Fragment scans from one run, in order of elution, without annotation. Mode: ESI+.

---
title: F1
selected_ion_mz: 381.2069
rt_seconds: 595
mz_array: [133.9749, 147.1183, 177.0162, 187.0880, 189.0515, 201.0569, 207.1210, 243.1025, 257.0804, 269.0815, 271.0655, 271.0971, 283.0935, 285.1150, 313.1420, 314.1468, 352.6785, 353.2015, 355.2260, 358.1150, 365.3224, 381.2094]
intensity_array: [10, 14, 9, 8, 11, 29, 10, 8, 42, 14, 9, 19, 9, 14, 100, 33, 10, 9, 9, 11, 10, 84]

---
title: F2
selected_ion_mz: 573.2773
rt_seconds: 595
mz_array: [86.0977, 91.0523, 129.0946, 161.1350, 220.1060, 221.1151, 234.1257, 235.1355, 236.1359, 250.1594, 251.1624, 252.1593, 257.0802, 294.0744, 308.0948, 316.2033, 324.1225, 345.2403, 479.3487, 519.3659, 527.3415, 573.2792]
intensity_array: [8, 2, 2, 2, 3, 4, 4, 15, 5, 100, 25, 4, 3, 4, 7, 3, 11, 2, 2, 2, 3, 8]

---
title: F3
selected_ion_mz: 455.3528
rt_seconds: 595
mz_array: [93.0764, 95.0820, 121.0979, 131.0865, 133.0996, 139.1123, 142.0285, 159.1176, 175.1460, 201.1657, 211.1458, 257.1870, 313.1612, 313.2571, 325.2125, 325.6960, 353.2827, 365.2878, 383.2908, 387.2562, 437.3393, 455.3561]
intensity_array: [17, 20, 22, 17, 15, 15, 17, 26, 16, 25, 22, 16, 16, 22, 15, 26, 16, 22, 31, 21, 37, 100]

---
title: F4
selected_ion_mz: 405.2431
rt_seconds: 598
mz_array: [95.0826, 131.0493, 159.0457, 163.1463, 187.0372, 189.0570, 190.0576, 201.0552, 203.0726, 204.0705, 229.0890, 243.0639, 243.1008, 255.1003, 256.0974, 269.1169, 270.1137, 281.1199, 295.1207, 323.1620, 402.6817, 405.2437]
intensity_array: [8, 26, 16, 34, 15, 100, 16, 14, 41, 8, 29, 8, 22, 78, 8, 57, 22, 22, 8, 12, 9, 46]

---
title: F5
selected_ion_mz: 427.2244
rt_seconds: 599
mz_array: [81.0296, 135.9727, 145.1021, 219.1027, 231.1005, 243.0905, 250.9172, 257.0802, 258.9211, 259.0944, 265.0836, 297.1145, 313.1453, 314.1471, 314.1678, 320.0528, 324.2368, 381.2043, 402.9766, 408.0236, 420.9827, 427.2269]
intensity_array: [3, 4, 3, 5, 3, 4, 3, 3, 3, 4, 8, 4, 29, 5, 5, 4, 4, 7, 4, 4, 4, 100]

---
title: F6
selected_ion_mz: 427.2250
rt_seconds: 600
mz_array: [119.0855, 201.8864, 215.0747, 232.1029, 243.0699, 252.9547, 253.1972, 256.1080, 257.0815, 292.1004, 297.9842, 313.1405, 343.6571, 350.2042, 360.1139, 366.9471, 368.1184, 368.3719, 381.1982, 424.7007, 425.3520, 427.2216]
intensity_array: [12, 11, 14, 11, 19, 17, 11, 11, 18, 14, 11, 42, 15, 12, 20, 15, 12, 15, 24, 12, 11, 100]

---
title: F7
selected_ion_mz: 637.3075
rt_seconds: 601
mz_array: [115.0523, 133.0986, 147.1116, 189.1650, 254.1191, 255.1229, 337.0241, 338.0306, 382.2058, 393.0839, 394.0959, 449.1383, 469.1092, 525.1789, 526.1828, 580.2213, 581.1499, 581.2430, 582.2494, 583.2652, 586.8165, 637.3063]
intensity_array: [4, 3, 3, 4, 11, 4, 24, 2, 3, 22, 4, 2, 3, 15, 6, 3, 3, 52, 13, 3, 2, 100]

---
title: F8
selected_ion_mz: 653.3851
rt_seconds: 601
mz_array: [169.0424, 227.0902, 241.2156, 242.2213, 267.1206, 310.0767, 337.0272, 338.1012, 340.1143, 393.0882, 409.2562, 413.1779, 420.1422, 449.2840, 453.2095, 581.2458, 582.2428, 615.4134, 637.3028, 638.3071, 651.3050, 653.3873]
intensity_array: [3, 8, 9, 2, 7, 2, 4, 7, 7, 7, 11, 22, 6, 3, 4, 8, 3, 2, 17, 8, 15, 100]

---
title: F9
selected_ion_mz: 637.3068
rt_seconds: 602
mz_array: [105.0356, 147.1186, 148.0472, 177.0125, 254.1164, 257.0782, 304.8011, 313.1460, 333.2477, 337.0225, 338.0253, 345.2181, 351.1635, 381.2067, 383.9592, 393.0834, 394.0857, 396.2608, 525.1817, 581.2490, 582.2630, 637.3010]
intensity_array: [22, 22, 12, 12, 74, 12, 12, 14, 15, 76, 13, 12, 15, 19, 12, 18, 13, 19, 45, 78, 30, 100]

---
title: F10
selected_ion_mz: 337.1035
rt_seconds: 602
mz_array: [100.0774, 145.0111, 167.0044, 176.0685, 198.0904, 209.2273, 220.9116, 221.0345, 225.0374, 261.0617, 290.8796, 306.1270, 311.8801, 311.9753, 315.1037, 315.8926, 316.1221, 333.0125, 334.8478, 335.0765, 335.1789, 337.1049]
intensity_array: [6, 7, 7, 8, 8, 8, 6, 7, 7, 7, 6, 7, 7, 9, 8, 7, 6, 7, 7, 8, 23, 100]

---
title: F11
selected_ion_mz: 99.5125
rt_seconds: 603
mz_array: [86.9999, 88.0063, 96.8563, 97.0100, 97.0714]
intensity_array: [35, 76, 28, 100, 23]

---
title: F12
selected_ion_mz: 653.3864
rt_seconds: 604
mz_array: [169.0861, 187.0940, 227.0928, 241.2158, 242.2200, 245.1350, 267.1158, 340.1205, 355.1393, 375.2066, 409.2565, 413.1767, 414.1814, 449.2871, 453.2097, 454.2101, 650.4528, 651.3018, 653.3873]
intensity_array: [1, 1, 1, 4, 2, 1, 2, 1, 1, 1, 3, 13, 3, 2, 2, 1, 1, 2, 100]

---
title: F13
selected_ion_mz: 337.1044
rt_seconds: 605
mz_array: [118.9660, 127.1151, 169.0873, 181.0910, 183.1227, 184.9696, 187.0773, 195.1766, 203.0253, 225.9740, 243.0924, 243.2237, 267.0966, 280.0416, 284.0604, 303.2330, 310.0702, 313.2101, 331.2190, 335.1518, 335.2217, 337.1057]
intensity_array: [5, 4, 5, 4, 6, 5, 4, 4, 6, 5, 5, 4, 4, 8, 5, 5, 6, 6, 11, 4, 7, 100]

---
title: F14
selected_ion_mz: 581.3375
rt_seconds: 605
mz_array: [183.0685, 232.0674, 236.1160, 243.0629, 245.0828, 258.0777, 260.1002, 271.0942, 286.0726, 287.0700, 287.1312, 288.1329, 303.1109, 313.1432, 314.1451, 324.2557, 338.0907, 381.2106, 496.2445, 535.2220, 564.3081, 565.3073]
intensity_array: [2, 2, 3, 3, 5, 12, 2, 6, 6, 3, 5, 4, 5, 100, 18, 3, 3, 3, 4, 5, 18, 8]

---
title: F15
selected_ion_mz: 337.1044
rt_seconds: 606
mz_array: [83.0869, 109.1013, 111.1173, 126.9675, 156.0886, 164.8750, 169.0893, 205.8985, 210.1188, 220.1155, 221.0360, 238.0547, 241.2268, 243.1216, 245.0836, 250.1601, 268.0597, 277.1409, 281.8610, 294.7322, 335.1841, 337.1051]
intensity_array: [5, 3, 6, 4, 3, 4, 5, 4, 4, 4, 4, 4, 4, 3, 4, 5, 4, 5, 6, 5, 4, 100]

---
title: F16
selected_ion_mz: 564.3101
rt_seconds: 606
mz_array: [154.0560, 168.0799, 183.1078, 184.1210, 205.0946, 210.0909, 215.0347, 234.9378, 257.0815, 275.9341, 287.1252, 298.1185, 313.1434, 314.1523, 331.2200, 335.1628, 398.1856, 437.3469, 454.2348, 495.2429, 562.4260, 564.3079]
intensity_array: [13, 15, 9, 19, 8, 11, 8, 8, 21, 8, 31, 11, 100, 28, 10, 9, 9, 8, 18, 9, 8, 83]

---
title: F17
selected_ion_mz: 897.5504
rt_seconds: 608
mz_array: [251.1501, 313.1024, 319.2119, 403.2006, 403.2836, 404.2864, 405.2830, 517.2574, 518.2598, 519.2629, 558.2864, 830.9957, 894.5535]
intensity_array: [2, 2, 2, 4, 100, 28, 4, 73, 15, 4, 3, 2, 2]

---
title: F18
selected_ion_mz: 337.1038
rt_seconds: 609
mz_array: [97.1021, 119.9664, 123.0797, 129.0535, 133.1005, 140.9608, 167.0200, 171.0819, 174.0122, 203.0296, 210.1836, 212.8631, 230.1622, 232.8730, 236.1552, 257.2458, 271.0991, 273.2071, 310.0814, 334.0844, 335.2502, 337.1046]
intensity_array: [7, 6, 8, 9, 9, 6, 9, 6, 8, 8, 11, 10, 6, 9, 7, 7, 10, 7, 21, 6, 13, 100]

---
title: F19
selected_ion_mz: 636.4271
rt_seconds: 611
mz_array: [167.0759, 168.0792, 181.0901, 182.0943, 183.1012, 184.1136, 194.0988, 196.1114, 197.1152, 198.1189, 224.1083, 226.1232, 236.1465, 238.1601, 248.1452, 266.1159, 266.1546, 267.0995, 267.1562, 284.1646, 285.1637, 618.4120]
intensity_array: [6, 8, 45, 7, 4, 5, 5, 53, 16, 5, 5, 11, 14, 46, 7, 9, 100, 5, 14, 50, 12, 7]

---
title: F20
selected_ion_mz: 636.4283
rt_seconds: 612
mz_array: [168.0844, 180.0790, 181.0879, 182.0993, 183.1043, 184.1105, 194.0977, 196.1126, 197.1165, 208.1151, 210.1222, 224.1038, 226.1226, 233.1193, 236.1423, 238.1583, 248.1401, 266.1540, 267.1593, 284.1643, 285.1712, 619.3975]
intensity_array: [10, 10, 40, 6, 5, 12, 6, 90, 23, 7, 5, 23, 15, 10, 11, 30, 11, 100, 15, 65, 13, 6]

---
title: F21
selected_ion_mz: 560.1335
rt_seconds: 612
mz_array: [224.0650, 225.0517, 226.0637, 227.0387, 228.0465, 284.1658, 285.0138, 286.0099, 288.0088, 298.0899, 299.0727, 302.0627, 357.0619, 358.0681, 359.0594, 372.1071, 373.0981, 374.1003, 492.7761, 504.2699, 538.7681, 560.1321]
intensity_array: [9, 22, 7, 9, 4, 3, 7, 5, 3, 7, 4, 8, 5, 7, 4, 8, 5, 13, 4, 3, 3, 100]

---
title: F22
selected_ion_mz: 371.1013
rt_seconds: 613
mz_array: [91.0579, 161.8166, 167.0557, 169.0338, 223.0655, 230.9813, 266.9974, 268.9763, 269.9820, 281.0550, 283.0343, 285.0089, 286.0037, 287.0086, 299.0619, 300.0367, 300.0691, 301.0624, 355.0705, 356.0758, 357.0663, 371.1021]
intensity_array: [18, 6, 24, 7, 9, 6, 14, 16, 6, 12, 7, 59, 11, 9, 34, 6, 7, 7, 100, 30, 31, 50]

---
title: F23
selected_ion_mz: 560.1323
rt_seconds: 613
mz_array: [168.0521, 169.0581, 223.0625, 224.0637, 225.0454, 225.0597, 226.0605, 227.0424, 228.0457, 298.0879, 299.0620, 300.0699, 301.0611, 302.0567, 356.0647, 357.0661, 358.0700, 372.1031, 373.1058, 374.0948, 375.0939, 560.1324]
intensity_array: [2, 2, 5, 3, 5, 6, 6, 4, 2, 2, 5, 3, 6, 2, 5, 9, 6, 5, 10, 10, 5, 100]

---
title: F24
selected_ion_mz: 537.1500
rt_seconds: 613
mz_array: [196.1132, 207.0340, 223.0645, 224.0624, 225.0430, 226.0411, 227.0224, 252.1747, 267.0031, 281.0507, 283.0286, 285.0095, 286.0134, 299.0610, 300.0631, 355.0708, 356.0754, 357.0661, 371.1017, 372.1032, 373.0998, 535.3292]
intensity_array: [10, 16, 87, 8, 90, 14, 9, 42, 24, 15, 11, 88, 16, 51, 19, 92, 25, 27, 100, 52, 28, 10]

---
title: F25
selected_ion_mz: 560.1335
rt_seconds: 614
mz_array: [139.1181, 169.0534, 223.0632, 224.0644, 225.0566, 226.0113, 226.0433, 227.0380, 228.0424, 269.9750, 286.0098, 287.0073, 299.0817, 301.0627, 302.0574, 358.0670, 372.1001, 373.0999, 374.1018, 557.4495, 558.4424, 560.1337]
intensity_array: [2, 2, 3, 3, 7, 2, 2, 8, 3, 2, 2, 5, 3, 7, 4, 5, 6, 6, 7, 2, 2, 100]

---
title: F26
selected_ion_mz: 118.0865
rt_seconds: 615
mz_array: [76.9335, 118.0863]
intensity_array: [8, 100]

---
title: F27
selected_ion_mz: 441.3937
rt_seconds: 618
mz_array: [83.0863, 107.0846, 125.0968, 137.1217, 139.1105, 149.1335, 182.8943, 197.1523, 219.9359, 254.8788, 266.1511, 274.1493, 327.9677, 332.9764, 395.2277, 425.3079, 427.2938, 433.6909, 437.1245, 438.8733, 439.3485, 441.3904]
intensity_array: [7, 7, 9, 7, 9, 7, 8, 10, 9, 14, 7, 8, 8, 7, 8, 8, 10, 10, 7, 7, 7, 100]

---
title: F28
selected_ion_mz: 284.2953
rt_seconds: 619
mz_array: [83.0516, 83.0872, 97.1041, 99.1094, 115.1132, 137.1320, 176.0441, 185.0827, 186.1499, 191.0161, 194.0996, 196.1128, 211.1281, 213.1860, 236.8784, 251.9104, 266.1653, 266.2532, 272.1379, 274.9641, 280.9001, 284.2921]
intensity_array: [8, 7, 8, 7, 9, 11, 8, 10, 11, 11, 9, 8, 8, 8, 8, 15, 11, 8, 7, 11, 11, 100]

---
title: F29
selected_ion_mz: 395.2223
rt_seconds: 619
mz_array: [131.0892, 173.0584, 215.0681, 234.1354, 241.0332, 243.0628, 251.0817, 253.1150, 294.1317, 308.1189, 311.2019, 336.0621, 337.1767, 338.1980, 339.1574, 353.1757, 356.3443, 365.1693, 367.1892, 367.2148, 392.1981, 395.2268]
intensity_array: [6, 5, 5, 5, 4, 5, 11, 5, 5, 7, 4, 4, 10, 7, 10, 9, 6, 16, 5, 5, 5, 100]

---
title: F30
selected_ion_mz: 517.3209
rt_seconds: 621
mz_array: [85.1083, 143.0733, 164.0453, 191.0777, 211.1010, 220.1160, 234.1267, 235.0782, 235.1293, 236.1386, 250.1599, 251.1629, 271.1348, 307.1223, 309.2937, 355.8121, 434.6920, 477.3615, 499.3099, 515.3025, 515.5926, 517.3234]
intensity_array: [4, 3, 3, 3, 3, 12, 19, 2, 16, 4, 100, 19, 3, 3, 3, 3, 3, 4, 3, 6, 3, 5]

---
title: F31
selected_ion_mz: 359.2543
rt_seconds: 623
mz_array: [85.0992, 97.1008, 142.1675, 153.1684, 163.0381, 163.0720, 164.0839, 176.9137, 177.0067, 208.0915, 267.2511, 267.2764, 278.0989, 285.2690, 287.2116, 297.2596, 303.2873, 326.1582, 341.3069, 342.3075, 357.2443, 359.2564]
intensity_array: [10, 25, 8, 13, 7, 8, 11, 7, 7, 9, 15, 10, 13, 10, 10, 10, 9, 10, 59, 17, 7, 100]

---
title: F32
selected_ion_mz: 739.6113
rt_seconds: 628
mz_array: [121.0266, 159.0667, 171.0820, 233.0870, 251.0722, 335.1208, 335.2469, 337.2790, 340.1190, 345.0424, 354.7015, 379.9883, 381.2969, 382.3008, 418.3231, 426.9536, 445.0579, 512.3895, 557.1832, 573.9317, 698.8365, 736.4789]
intensity_array: [9, 7, 7, 7, 7, 6, 7, 13, 13, 7, 7, 8, 100, 33, 8, 7, 6, 6, 8, 7, 10, 7]

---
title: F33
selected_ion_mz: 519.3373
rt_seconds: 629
mz_array: [155.0830, 168.0828, 181.0919, 182.0990, 196.1123, 214.1248, 222.1366, 250.1558, 251.1555, 252.0732, 252.1756, 253.1740, 256.1123, 269.1882, 284.9792, 310.1115, 336.2133, 402.2497, 462.9855, 517.1923, 517.3160, 519.3334]
intensity_array: [3, 5, 6, 7, 12, 3, 5, 3, 3, 3, 100, 15, 3, 3, 3, 3, 3, 3, 3, 4, 2, 9]

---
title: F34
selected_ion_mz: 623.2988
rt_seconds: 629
mz_array: [83.0232, 83.0813, 211.0762, 213.0573, 243.0629, 243.1082, 253.0908, 257.0800, 312.9335, 313.1418, 314.1468, 314.2342, 326.1322, 356.9578, 373.9668, 382.3043, 393.9801, 413.9895, 555.0303, 584.8101, 620.2588, 621.3555]
intensity_array: [28, 31, 30, 30, 40, 78, 30, 33, 37, 100, 57, 32, 27, 31, 27, 29, 78, 27, 29, 27, 28, 32]

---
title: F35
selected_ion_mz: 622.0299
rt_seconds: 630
mz_array: [133.1059, 145.0174, 162.0028, 184.0769, 189.0526, 226.9911, 244.1013, 245.9343, 257.0800, 259.0974, 275.1808, 288.9429, 309.9747, 334.2375, 338.1084, 346.1212, 350.1032, 351.2449, 393.9626, 413.9771, 563.6716, 622.0341]
intensity_array: [7, 12, 8, 9, 7, 8, 9, 13, 34, 8, 8, 10, 13, 8, 16, 9, 9, 10, 9, 13, 9, 100]

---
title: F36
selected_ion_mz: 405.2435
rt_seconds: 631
mz_array: [100.0778, 143.0830, 158.0733, 160.1085, 167.0839, 169.0178, 178.0672, 187.1102, 203.0588, 211.0700, 214.0648, 227.0689, 230.0944, 243.1030, 244.1093, 267.1805, 283.1313, 335.0769, 335.1047, 348.1805, 403.3900, 405.2422]
intensity_array: [3, 2, 3, 2, 2, 3, 3, 2, 3, 2, 5, 11, 4, 24, 6, 3, 4, 3, 2, 2, 3, 100]

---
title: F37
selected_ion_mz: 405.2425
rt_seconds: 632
mz_array: [147.0827, 172.0904, 177.0542, 184.0529, 188.1184, 211.0763, 213.0488, 215.1040, 227.0704, 228.0716, 230.0856, 243.1016, 281.1185, 291.1471, 293.1512, 325.0475, 325.7003, 357.1671, 373.2183, 375.6896, 403.1888, 405.2422]
intensity_array: [3, 4, 3, 3, 3, 4, 3, 3, 17, 6, 4, 31, 5, 3, 3, 3, 4, 3, 8, 3, 4, 100]

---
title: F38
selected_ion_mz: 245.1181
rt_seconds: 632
mz_array: [85.1003, 100.9560, 131.0474, 136.9856, 159.0512, 161.1061, 162.9070, 175.0019, 177.0322, 186.0939, 189.0325, 189.0567, 190.0508, 214.1464, 221.0052, 224.0776, 224.7766, 227.2031, 228.8887, 229.0525, 238.9199, 245.1204]
intensity_array: [13, 16, 26, 9, 14, 9, 12, 8, 9, 9, 15, 36, 18, 13, 9, 13, 12, 15, 9, 9, 22, 100]

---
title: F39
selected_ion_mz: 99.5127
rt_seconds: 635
mz_array: [74.9352, 87.0041, 88.0060, 88.9999, 97.0095]
intensity_array: [18, 8, 11, 16, 100]

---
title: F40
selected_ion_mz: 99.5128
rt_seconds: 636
mz_array: [90.5057, 97.0100, 97.0529, 97.5129, 98.0069, 99.5129]
intensity_array: [28, 100, 28, 25, 31, 79]

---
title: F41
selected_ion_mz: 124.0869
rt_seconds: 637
mz_array: [115.9674, 124.0871]
intensity_array: [3, 100]

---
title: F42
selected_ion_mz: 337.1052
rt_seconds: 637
mz_array: [125.9635, 148.0444, 152.0456, 197.0407, 255.8343, 258.8645, 272.8826, 291.8359, 296.3108, 296.9288, 298.3036, 309.9287, 310.0790, 315.8755, 335.1425, 335.2320, 337.1046]
intensity_array: [8, 5, 5, 5, 5, 10, 6, 5, 7, 4, 5, 7, 11, 5, 10, 6, 100]

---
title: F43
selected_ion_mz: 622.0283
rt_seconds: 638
mz_array: [182.9696, 243.9390, 245.9372, 252.9355, 269.9324, 287.9413, 302.0438, 314.1452, 320.8348, 335.1181, 337.1172, 393.0221, 417.2111, 475.9892, 483.7082, 555.0020, 558.0173, 567.2031, 584.4930, 596.8383, 597.6793, 622.0285]
intensity_array: [8, 12, 13, 14, 14, 9, 9, 9, 8, 7, 9, 10, 11, 9, 9, 10, 11, 10, 8, 10, 8, 100]

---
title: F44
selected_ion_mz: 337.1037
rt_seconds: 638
mz_array: [97.1013, 111.1162, 136.9738, 142.0904, 190.9279, 212.8805, 231.9072, 249.9072, 254.8780, 282.0843, 294.2767, 307.0821, 308.8981, 310.0717, 311.8691, 337.1024]
intensity_array: [9, 5, 9, 5, 4, 4, 9, 5, 6, 6, 3, 7, 10, 4, 5, 100]

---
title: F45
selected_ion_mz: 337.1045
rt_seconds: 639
mz_array: [83.0197, 83.0870, 97.1028, 98.1057, 148.9705, 166.9990, 180.1819, 198.1111, 204.8693, 254.2494, 269.8986, 277.1277, 284.0577, 286.8630, 288.8808, 290.8680, 308.8971, 310.0652, 310.8471, 322.0641, 335.1538, 337.1044]
intensity_array: [10, 8, 12, 8, 12, 6, 10, 9, 8, 6, 6, 7, 9, 7, 9, 11, 11, 8, 7, 9, 7, 100]

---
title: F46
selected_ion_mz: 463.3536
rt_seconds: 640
mz_array: [125.0705, 130.0426, 139.9240, 213.1649, 239.1405, 253.0450, 258.0780, 260.9368, 268.0443, 305.0087, 346.8136, 379.2800, 380.3040, 399.0125, 399.9979, 403.1548, 425.4904, 426.3563, 438.0146, 444.7614, 461.3446, 463.3531]
intensity_array: [7, 5, 7, 4, 6, 4, 5, 4, 5, 5, 5, 5, 4, 11, 5, 5, 6, 4, 5, 6, 6, 100]

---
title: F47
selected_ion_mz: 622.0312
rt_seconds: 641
mz_array: [148.0806, 193.0179, 247.9356, 252.1750, 267.9384, 330.9698, 335.1298, 339.1485, 354.0976, 411.9781, 413.9830, 425.0829, 428.6630, 455.9749, 477.9839, 484.1957, 540.0122, 561.2793, 569.2877, 603.4615, 619.3591, 622.0278]
intensity_array: [7, 5, 5, 5, 8, 5, 6, 5, 7, 6, 8, 7, 6, 9, 15, 5, 6, 8, 7, 7, 8, 100]

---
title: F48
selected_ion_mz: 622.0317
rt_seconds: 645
mz_array: [130.0652, 162.1402, 172.1184, 173.9908, 250.1704, 266.1571, 269.9363, 275.1935, 290.9283, 331.9561, 332.7141, 339.2939, 373.0977, 381.1209, 415.9604, 447.3820, 540.0074, 558.0018, 585.2806, 597.9661, 619.3732, 622.0287]
intensity_array: [6, 6, 6, 6, 9, 20, 7, 8, 7, 6, 9, 6, 10, 7, 10, 8, 10, 7, 7, 6, 6, 100]

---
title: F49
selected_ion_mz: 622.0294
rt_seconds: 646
mz_array: [159.1237, 181.0940, 225.9894, 228.9355, 248.9796, 266.1524, 275.1816, 285.9449, 294.0657, 307.9209, 314.1469, 413.9774, 419.2892, 458.1059, 467.9485, 489.2015, 497.0964, 540.0040, 585.3998, 603.4170, 605.4764, 622.0274]
intensity_array: [7, 8, 7, 5, 9, 11, 6, 6, 6, 5, 5, 7, 7, 6, 8, 7, 6, 12, 6, 6, 8, 100]

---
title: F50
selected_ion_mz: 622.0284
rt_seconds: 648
mz_array: [119.0849, 126.1040, 187.0606, 210.1271, 210.9241, 217.9128, 243.9450, 259.1012, 270.0828, 300.8078, 326.0686, 348.8246, 351.9681, 381.1725, 383.1913, 393.9648, 451.7122, 534.6311, 538.0445, 540.0045, 585.4005, 622.0226]
intensity_array: [6, 9, 6, 7, 6, 6, 6, 10, 6, 7, 6, 6, 8, 6, 8, 8, 6, 6, 7, 24, 7, 100]

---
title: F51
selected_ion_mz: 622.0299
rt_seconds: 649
mz_array: [152.0800, 196.1236, 229.0851, 242.0818, 246.0035, 252.8823, 254.9262, 262.8108, 285.9553, 287.9439, 311.9463, 327.9773, 375.8894, 411.9852, 459.0970, 521.1020, 540.0261, 558.0390, 596.5059, 597.0628, 604.4537, 622.0299]
intensity_array: [5, 7, 7, 6, 6, 9, 5, 5, 6, 10, 5, 9, 5, 6, 8, 6, 5, 6, 6, 6, 5, 100]

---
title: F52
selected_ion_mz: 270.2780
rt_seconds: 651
mz_array: [151.0993, 159.0824, 237.0236, 253.0945, 270.2794]
intensity_array: [6, 7, 6, 7, 100]

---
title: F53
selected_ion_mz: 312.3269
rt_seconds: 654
mz_array: [105.0301, 149.0602, 172.9909, 257.0535, 257.0782, 263.0943, 268.2397, 272.9762, 310.2900, 312.3237]
intensity_array: [12, 25, 11, 10, 17, 6, 8, 12, 23, 100]

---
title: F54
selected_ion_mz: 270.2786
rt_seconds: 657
mz_array: [84.0774, 98.0982, 109.0968, 130.9422, 151.0912, 184.0299, 197.1338, 229.0860, 233.1679, 247.8776, 266.9181]
intensity_array: [64, 89, 75, 71, 100, 68, 57, 54, 79, 64, 50]

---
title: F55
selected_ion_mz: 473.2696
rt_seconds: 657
mz_array: [83.0854, 161.1302, 174.1436, 175.0450, 203.0344, 203.0525, 212.9459, 215.0339, 215.0686, 247.1323, 257.0846, 259.0978, 271.1075, 273.1082, 313.1433, 313.8857, 314.1546, 417.2118, 418.2119, 470.4034, 471.3274, 473.2662]
intensity_array: [4, 4, 4, 4, 4, 8, 6, 8, 5, 4, 17, 19, 8, 5, 100, 4, 8, 15, 4, 4, 5, 55]

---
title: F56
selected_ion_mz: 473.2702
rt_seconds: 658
mz_array: [117.0050, 147.1194, 161.1347, 195.0760, 215.1187, 229.0886, 257.0812, 258.0910, 259.0980, 260.1011, 271.0904, 313.1399, 314.1454, 335.2073, 346.0240, 406.7421, 407.0437, 409.8921, 417.2159, 448.9363, 471.3430, 473.2648]
intensity_array: [9, 10, 34, 9, 9, 20, 26, 8, 14, 7, 19, 100, 8, 7, 8, 7, 9, 8, 18, 9, 8, 53]

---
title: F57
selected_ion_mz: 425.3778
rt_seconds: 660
mz_array: [81.0351, 107.0883, 109.1021, 133.1011, 140.0727, 149.1304, 162.1400, 175.1178, 205.1889, 211.1372, 219.1826, 220.2131, 231.1726, 254.8746, 285.8144, 287.2886, 295.2345, 329.2702, 332.2289, 341.9201, 378.3097, 425.3817]
intensity_array: [18, 18, 14, 25, 16, 31, 15, 17, 17, 16, 22, 18, 19, 23, 14, 14, 14, 18, 22, 15, 14, 100]

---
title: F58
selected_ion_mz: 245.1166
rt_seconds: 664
mz_array: [100.9100, 124.0879, 126.9743, 147.0427, 159.0472, 160.0873, 174.0282, 187.0390, 189.0590, 190.1064, 203.0730, 212.1432, 217.9079, 221.1522, 225.9112, 229.0857, 238.8751, 242.8799, 243.0984, 245.1161]
intensity_array: [6, 15, 15, 11, 7, 9, 8, 13, 47, 6, 12, 15, 8, 11, 13, 9, 15, 11, 9, 100]

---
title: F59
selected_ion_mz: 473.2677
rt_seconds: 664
mz_array: [165.0513, 215.0338, 215.0678, 216.1484, 257.0808, 258.0808, 262.8384, 270.1366, 271.0934, 272.1012, 273.1143, 311.1746, 313.1443, 314.1483, 379.1843, 403.3423, 417.2187, 418.2096, 427.7533, 432.7340, 433.7371, 473.2638]
intensity_array: [7, 7, 7, 7, 23, 18, 8, 8, 21, 9, 16, 10, 100, 39, 8, 8, 17, 14, 8, 7, 8, 32]

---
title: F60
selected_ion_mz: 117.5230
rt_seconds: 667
mz_array: [74.9352, 75.0548, 76.9338, 112.9525, 115.9638]
intensity_array: [44, 100, 53, 94, 56]

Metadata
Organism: Citrus sinensis
Instrument: maXis 4G
Study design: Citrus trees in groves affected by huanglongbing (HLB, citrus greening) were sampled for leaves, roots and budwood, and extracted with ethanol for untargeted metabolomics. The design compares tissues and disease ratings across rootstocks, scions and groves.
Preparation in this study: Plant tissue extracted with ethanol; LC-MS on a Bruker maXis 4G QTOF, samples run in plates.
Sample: material: Roots; genotype: rootstock: Swingle; health: Unclassified; hlb disease rating: 2.5; strain: Valencia
Project: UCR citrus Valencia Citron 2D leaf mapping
